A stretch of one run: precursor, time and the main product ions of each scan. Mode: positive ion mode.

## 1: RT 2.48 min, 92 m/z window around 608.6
# Dominant (over 33%)
568.2798, 584.2426, 600.2137
# Intermediate (8 to 33%)
320.0761, 355.0638, 501.8593, 513.8890, 569.2769, 570.2690, 585.2512, 586.2525, 590.2659, 591.2632, 599.2087, 601.2227, 602.2201, 606.2227, 625.2795
# Minor (up to 8%)
356.0618, 405.2183, 491.7140, 500.8462, 517.7244, 546.3029, 559.8898, 560.9149, 569.2320, 569.3116, 585.2762, 598.2001, 600.2473, 604.2188, 608.2262, 642.2099, 642.2320, 643.1986

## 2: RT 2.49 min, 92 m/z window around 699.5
# Dominant (over 33%)
691.3336
# Intermediate (8 to 33%)
584.2421, 599.2006, 692.3348, 693.3413, 713.3209, 715.3101, 729.2798
# Minor (up to 8%)
275.2001, 390.2355, 400.1130, 568.2661, 568.2986, 570.2601, 571.2502, 579.7382, 585.2432, 590.2885, 600.2035, 603.8000, 621.1819, 622.2198, 623.2002, 632.2329, 637.1934, 638.1772, 658.1683, 660.1547, 674.3093, 680.1622, 692.3696, 695.3062, 713.1557, 714.3231, 735.2915, 736.2874

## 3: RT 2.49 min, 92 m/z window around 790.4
# Dominant (over 33%)
568.6230, 584.2468, 585.2375, 590.2576, 658.1689, 660.1531, 680.1390, 718.1269, 744.2304, 745.2474
# Intermediate (8 to 33%)
503.7330, 568.2834, 569.2521, 570.2692, 622.1947, 623.2003, 632.9677, 633.7876, 642.1954, 686.1414, 698.0825, 703.7302, 717.6687, 729.2880, 744.2763, 749.2631, 751.2692, 752.2665, 753.2653, 756.0970, 757.2659, 767.2119, 768.2189, 773.2341, 773.2965, 783.2131

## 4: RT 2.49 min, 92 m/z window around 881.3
# Dominant (over 33%)
563.1025, 568.2573, 568.2942, 573.6945, 584.2367, 585.2333, 590.2697, 591.2497, 591.6063, 606.2187, 611.6381, 623.2065, 624.2048, 636.5534, 642.1990, 643.2045, 684.1233, 727.5938, 732.0878, 735.1289, 737.1277, 737.8558, 749.9483, 751.6241, 757.4040, 767.1682, 781.2158, 785.2130, 804.1777, 806.1678, 807.2138, 809.5437, 810.1692, 811.2177, 827.1463, 921.9974

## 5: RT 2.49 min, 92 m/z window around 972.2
# Dominant (over 33%)
568.2961, 590.2674, 606.2377, 622.2036, 644.1991, 658.1696, 660.1763, 680.1469, 690.9136, 733.0361, 802.3831, 811.1989, 811.5662, 814.0533, 822.1432, 856.0204, 864.1031, 881.1345, 929.0856
# Intermediate (8 to 33%)
585.2749, 640.6136, 642.1773, 666.1429, 674.7247, 746.6176, 765.1895, 775.0574, 826.4797, 829.0455, 835.9543, 857.1240, 860.0951, 880.9973, 889.8000, 897.9667, 917.0383

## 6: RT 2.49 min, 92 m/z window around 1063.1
# Dominant (over 33%)
584.2324, 614.7750, 659.1495, 664.1796, 734.8528, 738.5392, 748.5510, 756.5914, 773.3596, 778.0905, 781.7851, 788.4886, 794.0013, 805.6584, 812.0350, 817.5651, 817.6135, 818.4869, 828.5260, 828.9525, 843.1690, 847.6113, 850.5028, 855.5623, 861.1045, 865.0074, 873.7737, 875.0516, 897.4996, 900.3797, 904.0623, 913.0514, 918.4380, 928.9119, 939.0497, 956.6296

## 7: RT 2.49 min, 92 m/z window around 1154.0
# Dominant (over 33%)
568.2924, 585.2358, 606.2232, 622.1950, 715.5746, 803.7263, 819.7993, 822.4251, 828.5300, 839.9464, 846.1097, 850.4557, 872.4375, 876.2226, 881.0074, 882.5779, 887.8866, 888.3700, 891.8728, 909.9562, 919.7920, 921.6691, 923.9409, 935.5091, 936.0289, 937.3291, 945.9762, 951.7514, 952.0266, 983.0549, 1005.1938, 1009.8521, 1013.9711, 1018.4301, 1025.5820, 1044.1047

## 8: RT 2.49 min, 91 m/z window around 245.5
# Dominant (over 33%)
273.6547
# Intermediate (8 to 33%)
274.1549
# Minor (up to 8%)
110.0691, 136.0738, 170.0574, 182.0777, 195.6180, 207.0298, 223.0618, 224.0622, 225.4430, 225.7747, 231.1174, 231.4525, 249.0494, 250.6523, 266.1562, 267.0599, 274.6555, 279.1577, 281.0491, 285.0829, 289.0410, 383.2369

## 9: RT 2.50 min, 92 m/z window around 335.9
# Dominant (over 33%)
281.0480, 297.0791, 346.1715
# Intermediate (8 to 33%)
282.0507, 283.0465, 298.0806, 299.0683, 306.1699, 308.0886, 346.6749
# Minor (up to 8%)
159.0888, 265.0159, 266.9993, 284.0491, 292.6300, 293.2412, 300.0598, 300.1233, 301.0554, 301.1336, 304.1543, 305.0050, 307.1722, 313.1457, 315.2209, 337.6555, 338.1606, 347.1731, 355.0637, 356.0771, 365.1511, 365.2242, 371.0999, 371.3162, 505.2518, 517.2549

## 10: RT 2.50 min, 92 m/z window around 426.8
# Dominant (over 33%)
389.1557
# Intermediate (8 to 33%)
390.1570, 402.1884
# Minor (up to 8%)
122.0790, 149.0182, 175.1166, 255.1918, 267.0597, 341.0138, 371.7892, 373.1384, 383.2374, 384.1742, 386.1987, 387.2015, 388.1281, 390.2369, 391.1560, 399.3499, 403.1936, 404.2045, 406.2174, 408.7788, 411.1364, 417.8005, 426.0795, 429.0885, 430.8890, 432.8844, 441.7947, 445.1134, 449.7857, 467.7955, 474.3420

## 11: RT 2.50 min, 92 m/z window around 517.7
# Dominant (over 33%)
546.2993
# Intermediate (8 to 33%)
441.7979, 442.7990, 445.7933, 489.2573, 547.3003, 548.3041
# Minor (up to 8%)
248.1259, 248.1478, 266.1570, 267.0658, 281.0424, 347.2176, 365.2256, 366.2250, 371.7910, 404.7891, 415.0345, 439.8115, 443.7975, 444.8035, 446.7867, 449.1014, 449.7771, 455.8388, 459.8047, 462.8064, 463.8099, 465.8097, 474.3463, 489.2823, 490.2652, 503.1211, 505.2542, 528.2867, 543.2280

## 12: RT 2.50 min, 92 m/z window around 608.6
# Dominant (over 33%)
568.2774, 569.2773, 584.2490, 599.2072, 600.2123
# Intermediate (8 to 33%)
355.0674, 356.0653, 454.8422, 458.8124, 459.8528, 476.7650, 498.8573, 500.8394, 500.8618, 501.8565, 503.8611, 516.8556, 527.8584, 546.3089, 549.7984, 553.7857, 555.7427, 556.7205, 559.8907, 559.9183, 560.8948, 570.2712, 571.9533, 581.6858, 585.2388, 590.2611, 597.6455, 602.2228, 609.9722, 625.2729, 642.2106

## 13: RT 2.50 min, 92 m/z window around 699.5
# Dominant (over 33%)
691.3356
# Intermediate (8 to 33%)
584.2404, 642.1964, 692.3359, 692.3701, 693.3464, 729.2846, 735.3163
# Minor (up to 8%)
341.0125, 417.1369, 429.0983, 444.6753, 528.2070, 543.9738, 561.6654, 570.6324, 585.2440, 588.6694, 591.8215, 598.7481, 599.2131, 600.2272, 622.2028, 622.5629, 632.4907, 651.1424, 669.7253, 688.3301, 689.1456, 713.3043, 713.3268, 714.3170, 721.3151, 729.3365, 737.2703, 747.0877

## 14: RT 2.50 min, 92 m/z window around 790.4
# Dominant (over 33%)
519.6786, 527.7971, 584.2465, 590.2738, 606.2264, 607.7407, 611.6140, 618.5955, 621.7011, 642.2123, 642.8465, 643.5623, 658.1733, 672.6251, 674.6808, 696.5452, 698.5184, 700.6057, 703.6758, 715.0957, 715.2958, 716.1119, 717.2398, 725.4965, 727.6411, 731.2197, 733.3007, 745.2545, 749.2639, 751.2562, 767.2313, 767.2770, 773.2492, 779.2583, 780.2289, 789.2127

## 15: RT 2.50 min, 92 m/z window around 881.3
# Dominant (over 33%)
492.5198, 584.2354, 584.2883, 590.2509, 590.2748, 593.6216, 638.6068, 651.5635, 677.0632, 681.1566, 687.5566, 688.8110, 690.5281, 694.7136, 700.0297, 702.5906, 707.6063, 709.5914, 714.0931, 714.5062, 717.5332, 734.6431, 740.1312, 773.2372, 782.2131, 782.6806, 787.5207, 797.2038, 798.1896, 806.1667, 811.1988, 821.1670, 835.1793, 872.2529, 889.1801, 921.9907

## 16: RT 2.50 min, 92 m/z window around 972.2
# Dominant (over 33%)
568.2986, 590.2748, 636.5270, 673.5687, 680.6094, 680.7059, 687.5715, 720.7023, 774.4769, 784.6896, 811.1828, 823.7708, 824.0046, 825.6805, 827.5076, 845.0421, 926.2154
# Intermediate (8 to 33%)
654.6860, 671.8968, 713.0391, 735.5611, 740.4751, 746.4986, 751.5452, 761.9316, 776.9156, 790.1871, 797.6323, 798.2294, 808.8432, 812.5533, 830.5018, 837.7215, 839.0268, 861.6732, 865.8875

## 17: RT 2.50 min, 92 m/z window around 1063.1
# Dominant (over 33%)
689.4341, 739.6174, 755.9365, 774.8385, 790.5366, 814.5082, 823.7587, 858.6727, 861.5496, 862.6423, 872.5657, 881.0848, 896.4932, 906.5744, 920.3329
# Intermediate (8 to 33%)
734.6720, 775.4875, 775.8298, 786.5042, 793.6155, 794.5554, 798.4893, 816.5394, 823.4847, 834.5540, 853.5834, 869.6687, 873.3544, 874.5854, 876.3906, 906.4983, 912.0013, 913.5267, 943.6300, 964.9266, 1062.1979

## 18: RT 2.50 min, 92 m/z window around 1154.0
# Dominant (over 33%)
740.5515, 747.5234, 750.7562, 789.5221, 824.8292, 836.0964, 836.4557, 840.6364, 842.4127, 843.5870, 849.6736, 879.4952, 887.5894, 890.4913, 892.8188, 900.4387, 921.4559, 925.4951, 928.7751, 932.5282, 951.5543, 952.2952, 979.1303, 981.2936, 989.9971, 992.3653, 994.3942, 1002.0126, 1002.8352, 1004.2545, 1026.3197, 1035.1140, 1045.7548, 1046.3771, 1049.5823, 1053.6583

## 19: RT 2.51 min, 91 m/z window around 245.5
# Dominant (over 33%)
273.6534
# Intermediate (8 to 33%)
223.0613, 231.1169, 267.0596, 274.1540
# Minor (up to 8%)
110.0688, 136.0722, 141.9539, 149.0207, 170.0568, 182.0793, 202.0118, 205.0803, 206.0297, 207.0289, 208.9414, 209.0354, 217.1031, 224.0602, 225.0543, 225.4438, 225.7821, 231.4501, 249.0510, 250.6512, 266.1554, 268.0618, 274.6559, 279.1570, 281.0459, 282.0482, 285.0848, 289.0410, 293.2381, 365.2242, 383.2373

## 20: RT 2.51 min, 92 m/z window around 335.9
# Dominant (over 33%)
281.0483, 297.0789, 346.1707
# Intermediate (8 to 33%)
282.0470, 283.0467, 298.0810, 299.0688, 306.1714, 308.0858, 346.6718
# Minor (up to 8%)
207.0302, 284.0459, 292.6246, 293.2404, 294.8566, 300.0623, 300.1235, 300.8741, 301.0589, 301.1330, 304.1552, 305.0054, 307.1707, 313.1381, 313.8996, 315.2212, 337.6559, 341.0510, 347.1701, 355.0653, 356.0688, 365.1463, 371.0957, 371.3128, 372.0996, 505.2567

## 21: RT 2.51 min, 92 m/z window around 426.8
# Dominant (over 33%)
389.1568
# Intermediate (8 to 33%)
390.1605
# Minor (up to 8%)
158.0897, 341.0131, 371.7862, 384.1808, 386.1992, 387.1956, 391.1554, 399.3421, 402.1940, 403.1869, 404.2058, 411.1401, 417.7952, 427.1033, 429.0836, 445.1152, 449.7935, 474.3496

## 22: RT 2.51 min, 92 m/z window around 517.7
# Dominant (over 33%)
441.7959, 489.2624, 546.2960
# Intermediate (8 to 33%)
242.1481, 248.1246, 266.1578, 370.2184, 371.7927, 442.7979, 443.7960, 445.7898, 446.7932, 449.7831, 459.8065, 490.2696, 511.2416, 547.3040
# Minor (up to 8%)
231.0965, 281.0427, 365.2232, 387.8254, 415.0350, 439.8035, 443.8171, 461.8239, 463.8264, 471.8731, 472.2417, 475.8383, 478.0523, 500.8431, 505.1077, 519.1328, 548.3055, 554.2480, 559.8937

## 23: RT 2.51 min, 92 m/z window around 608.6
# Dominant (over 33%)
500.8438, 501.8455, 559.8919, 560.8902, 568.2773
# Intermediate (8 to 33%)
355.0669, 441.7871, 453.7451, 454.8381, 467.8843, 481.7331, 498.8461, 501.8934, 502.8487, 506.6729, 513.8881, 514.8878, 518.8541, 523.6219, 524.7604, 542.8471, 549.8119, 554.7658, 556.7214, 557.9102, 558.7543, 559.9312, 561.8900, 569.2705, 584.2434, 584.2831, 590.2548, 590.2804, 600.2382, 625.2758, 626.2850

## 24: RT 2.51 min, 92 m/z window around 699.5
# Dominant (over 33%)
691.3381, 692.3355
# Intermediate (8 to 33%)
427.1015, 507.7941, 531.7191, 540.6391, 540.6718, 545.8977, 556.6868, 559.7501, 560.8447, 562.8013, 569.6980, 575.9219, 583.8160, 584.2480, 585.2448, 587.7316, 587.8542, 590.2465, 595.7101, 606.2389, 609.4808, 610.5508, 619.6353, 622.2181, 627.2244, 627.7239, 636.7834, 640.5828, 660.1714, 672.6681, 676.1346, 688.6979, 713.3198, 729.2801

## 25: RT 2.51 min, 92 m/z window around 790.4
# Dominant (over 33%)
504.8631, 511.7275, 525.7144, 532.8548, 551.6748, 563.7236, 564.6325, 586.6086, 592.6905, 601.6893, 616.6056, 621.6287, 632.6227, 642.1987, 643.7697, 648.0459, 648.6482, 658.1744, 664.9938, 673.7029, 674.5820, 681.6362, 686.7110, 689.5707, 692.7562, 695.8225, 734.6751, 745.2697, 757.2813, 767.2257, 773.1772, 773.2455, 776.0696, 783.2053, 794.0837, 795.2318

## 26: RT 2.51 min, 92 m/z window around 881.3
# Dominant (over 33%)
528.6083, 569.8337, 580.7711, 636.7261, 642.2296, 663.8625, 669.0379, 670.1063, 670.5663, 671.5540, 674.8499, 681.7737, 687.4454, 688.6132, 689.6436, 691.4981, 692.5972, 699.4813, 723.5566, 725.6301, 728.4705, 731.4355, 738.5667, 743.5080, 745.0252, 748.6479, 753.8621, 754.1011, 763.3834, 764.4216, 774.5524, 782.7971, 785.4326, 786.9939, 810.4562, 813.5256

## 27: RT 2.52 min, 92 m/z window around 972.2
# Dominant (over 33%)
596.7972, 622.5780, 627.5533, 629.6254, 632.7214, 662.9655, 673.8145, 676.8908, 678.5305, 696.2407, 697.8369, 715.9290, 716.1150, 721.8690, 725.5072, 734.8483, 744.6113, 754.5486, 759.4352, 764.3925, 764.6760, 770.5338, 771.6492, 788.5706, 790.6345, 814.8099, 815.6780, 816.5988, 822.7365, 826.1681, 827.6932, 832.5299, 877.5046, 884.7645, 894.5329, 935.5361

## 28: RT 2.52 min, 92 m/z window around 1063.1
# Dominant (over 33%)
604.5208, 670.8845, 716.5322, 733.5390, 746.6322, 750.4649, 763.5134, 772.4822, 783.4540, 790.4075, 797.4352, 800.3865, 803.4807, 815.4775, 815.8906, 824.5260, 837.5967, 844.5920, 846.2662, 846.6169, 856.6052, 874.9990, 884.3928, 887.4275, 889.4284, 897.5323, 933.6127, 935.5532, 992.6448
# Intermediate (8 to 33%)
584.7512, 686.4921, 711.6572, 721.6879, 902.4976, 942.4841, 951.3865

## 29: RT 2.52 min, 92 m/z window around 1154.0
# Dominant (over 33%)
650.4825, 650.6742, 683.6525, 742.5682, 745.7997, 746.5305, 761.5798, 763.9946, 768.4963, 774.8065, 779.7026, 782.6386, 786.6138, 786.7220, 810.4194, 836.4753, 841.6376, 846.0150, 850.6617, 853.0698, 872.5465, 874.3687, 879.5006, 881.4258, 884.7520, 885.6315, 898.0121, 901.7805, 926.7617, 937.5001, 955.4237, 968.2986, 975.3867, 979.2766, 1004.5984, 1006.5780

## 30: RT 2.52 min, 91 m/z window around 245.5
# Dominant (over 33%)
267.0602, 273.6533
# Intermediate (8 to 33%)
207.0303, 223.0611, 249.0497, 274.1564, 281.0461
# Minor (up to 8%)
136.0733, 141.9568, 149.0215, 155.0007, 170.0562, 182.0780, 182.9581, 202.0118, 205.0836, 206.0298, 208.0307, 208.9413, 208.9964, 209.0346, 217.1022, 224.0586, 225.0518, 225.4396, 231.1147, 268.0591, 274.6568, 279.1554, 282.0489, 283.0475, 288.1571, 289.0418, 293.2365, 299.0586, 383.2350

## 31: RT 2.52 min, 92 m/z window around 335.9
# Dominant (over 33%)
281.0482, 297.0780
# Intermediate (8 to 33%)
282.0486, 283.0455, 298.0795, 299.0645, 306.1701, 308.0851, 346.1709, 371.0962
# Minor (up to 8%)
265.0168, 284.0446, 293.2392, 294.8605, 300.0584, 300.0762, 300.1227, 300.8734, 301.0583, 301.1406, 302.1410, 304.1557, 305.0057, 307.1701, 313.1428, 315.2230, 318.8794, 323.0196, 327.0375, 346.6736, 355.0663, 356.0646, 357.0658, 371.3122, 372.1024, 373.0956

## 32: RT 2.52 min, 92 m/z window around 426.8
# Dominant (over 33%)
389.1559
# Intermediate (8 to 33%)
390.1597
# Minor (up to 8%)
122.0779, 158.0902, 255.1989, 267.0577, 341.0117, 386.1972, 391.1523, 391.1710, 399.3432, 402.1896, 404.2063, 411.1468, 413.7979, 420.2006, 427.1006, 429.1034, 430.8852, 432.8736, 441.8018, 445.1166, 445.7916, 449.7836, 452.3592, 472.2310

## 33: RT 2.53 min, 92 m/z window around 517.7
# Dominant (over 33%)
441.7960, 442.8001, 445.7935, 489.2619, 546.2975
# Intermediate (8 to 33%)
230.1056, 231.0929, 248.1227, 281.0508, 370.2019, 371.7951, 413.8087, 439.8017, 443.7954, 443.8156, 444.8255, 445.8149, 446.7908, 447.7887, 449.7841, 450.7889, 454.8385, 459.8081, 460.7990, 463.8039, 466.6384, 474.3507, 478.0236, 490.2656, 491.2652, 511.2446, 513.8902, 522.7595, 547.3036, 559.8919
# Minor (up to 8%)
456.8304

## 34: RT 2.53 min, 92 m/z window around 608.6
# Dominant (over 33%)
355.0686, 441.8011, 454.8375, 500.8425, 501.8523, 504.8846, 559.8966, 560.8922, 561.8981, 568.2762, 584.2524
# Intermediate (8 to 33%)
450.7395, 452.8665, 454.8565, 455.8430, 471.8786, 491.8864, 495.9288, 496.7079, 498.8469, 512.6478, 513.8835, 522.7017, 532.9080, 537.8650, 559.9253, 570.2499, 570.2983, 574.6442, 581.1990, 597.7756, 600.2049, 612.6644, 618.7698, 625.2754, 625.3109

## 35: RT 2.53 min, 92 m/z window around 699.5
# Dominant (over 33%)
427.8589, 428.8894, 528.8179, 542.6214, 546.7448, 561.6584, 578.7711, 587.8653, 599.2144, 604.6246, 606.5479, 630.6705, 643.6755, 673.5883, 691.3306, 691.3762, 692.3314, 713.3031
# Intermediate (8 to 33%)
445.7382, 502.6190, 521.7694, 530.7515, 531.6432, 543.6780, 547.6679, 547.7451, 553.9286, 554.8148, 568.7449, 593.6743, 607.7365, 635.7234, 643.8287, 658.7277, 659.6954, 692.3582

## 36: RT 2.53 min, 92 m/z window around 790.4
# Dominant (over 33%)
493.7747, 516.7579, 530.7938, 544.6943, 568.2744, 572.5896, 581.6663, 583.7701, 585.6109, 590.6708, 591.3002, 594.7930, 613.7614, 615.6471, 621.7903, 622.7411, 624.7948, 625.6428, 626.6373, 635.6766, 637.7126, 639.8260, 644.6261, 653.6907, 661.0433, 662.6348, 666.6909, 672.8777, 680.5333, 688.0681, 701.6765, 703.7110, 708.5625, 736.5265, 742.6162, 783.2165

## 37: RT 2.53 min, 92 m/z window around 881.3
# Dominant (over 33%)
520.7738, 541.8105, 554.7172, 571.7219, 572.5610, 584.6790, 606.5980, 653.7086, 660.6064, 663.6076, 674.7497, 678.7960, 685.5764, 690.5366, 691.5453, 693.6013, 694.8482, 702.7688, 703.7706, 705.5563, 705.6123, 723.5663, 723.6425, 732.5208, 746.7380, 756.6334, 768.6503, 774.4080, 785.6749, 788.8154, 789.1980, 808.5944, 841.6256, 848.3840, 850.5206, 922.0382

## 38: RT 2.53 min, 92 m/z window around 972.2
# Dominant (over 33%)
595.6966, 622.6168, 646.6291, 652.5888, 671.6797, 690.5458, 707.9399, 708.5326, 710.6669, 711.5750, 730.6522, 747.4720, 747.5825, 754.6356, 757.5338, 760.6635, 761.4137, 764.6083, 774.9728, 776.8055, 781.3919, 788.6993, 789.5097, 792.6559, 799.5348, 799.6089, 801.6527, 806.6129, 823.4337, 842.9869, 849.9842, 860.6650, 870.3102, 878.5037, 905.1515, 973.3639

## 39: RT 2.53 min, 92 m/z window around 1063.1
# Dominant (over 33%)
571.6708, 669.8066, 678.7246, 689.5590, 695.4703, 729.6555, 732.7922, 744.8165, 786.5490, 792.4819, 792.5590, 868.6351, 875.5778, 876.4960, 953.5670
# Intermediate (8 to 33%)
355.0761, 622.4731, 692.7619, 746.3753, 782.6703, 797.5049, 799.4236, 799.7790, 804.4983, 814.7801, 834.4148, 861.8376, 873.3953, 874.4872, 891.6038, 892.7258, 895.1528, 914.5875, 925.6486, 933.3555, 965.4386

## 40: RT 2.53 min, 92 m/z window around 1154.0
# Dominant (over 33%)
651.7908, 662.5625, 683.8143, 715.7094, 721.5146, 744.6920, 835.6167, 846.5565, 852.4959, 852.7932, 859.6209, 869.3637, 875.4969, 880.6653, 896.4566, 904.5558, 907.4874, 918.6013, 927.6536, 937.3929, 939.2729, 939.4343, 942.2580, 942.3205, 944.3780, 951.5558, 956.3705, 966.5552, 980.8860, 991.3225, 994.3773, 995.4988, 998.3256, 1012.2516, 1049.1176, 1052.5957

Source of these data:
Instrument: TripleTOF 6600
